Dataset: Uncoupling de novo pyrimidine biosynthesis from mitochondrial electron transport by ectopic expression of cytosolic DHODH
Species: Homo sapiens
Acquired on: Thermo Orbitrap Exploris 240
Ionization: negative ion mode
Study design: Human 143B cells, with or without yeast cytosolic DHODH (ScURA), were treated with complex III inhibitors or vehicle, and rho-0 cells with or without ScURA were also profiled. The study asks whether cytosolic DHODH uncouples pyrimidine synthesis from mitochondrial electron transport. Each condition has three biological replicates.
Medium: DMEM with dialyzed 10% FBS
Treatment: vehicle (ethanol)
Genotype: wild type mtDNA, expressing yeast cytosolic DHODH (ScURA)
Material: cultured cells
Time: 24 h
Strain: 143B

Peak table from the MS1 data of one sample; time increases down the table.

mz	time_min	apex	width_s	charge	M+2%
140.978	20.18	2.6e5	47	-	-
98.025	20.20	4.3e5	6	-	-
350.869	20.20	1.3e5	4	-	-
377.982	20.20	1.2e5	5	-	-
237.134	20.22	2.5e5	13	-	-
80.965	20.28	4.2e5	71	-	-
60.987	20.30	6.8e5	11	-	-
185.118	20.30	2.3e5	9	-	-
281.161	20.30	2.2e5	36	-	-
143.071	20.30	2.0e5	19	-	-
87.045	20.30	1.8e5	6	-	-
131.071	20.30	1.5e5	20	-	-
226.865	20.31	3.9e5	7	-	-
271.228	20.33	2.2e5	13	-	-
199.000	20.36	2.8e5	15	-	-
268.924	20.38	1.9e5	10	-	-
138.020	20.38	1.6e5	8	-	-
213.150	20.38	1.5e5	23	-	-
169.087	20.38	1.2e5	10	-	-
400.867	20.39	1.9e5	28	-	-
224.166	20.41	2.4e5	14	-	-
84.009	20.43	2.4e5	35	-	-
430.993	20.43	1.5e5	8	-	-
60.999	20.44	5.4e5	11	-	-
312.914	20.44	2.0e5	19	-	-
178.903	20.44	1.3e5	9	-	-
182.964	20.46	7.3e5	87	-	-
325.184	20.47	2.5e5	16	-	-
238.128	20.47	1.4e5	12	-	-
61.012	20.47	1.4e5	9	-	-
162.960	20.49	5.1e5	23	-	-
377.982	20.49	1.4e5	5	-	-
213.186	20.51	1.6e5	13	-	-
281.161	20.55	2.1e5	11	-	-
60.986	20.57	6.3e5	10	-	-
221.155	20.57	1.6e5	13	-	-
166.994	20.59	1.9e5	25	-	-
84.009	20.60	2.7e5	14	-	-
169.098	20.60	2.2e5	14	-	-
271.228	20.60	2.1e5	22	-	-
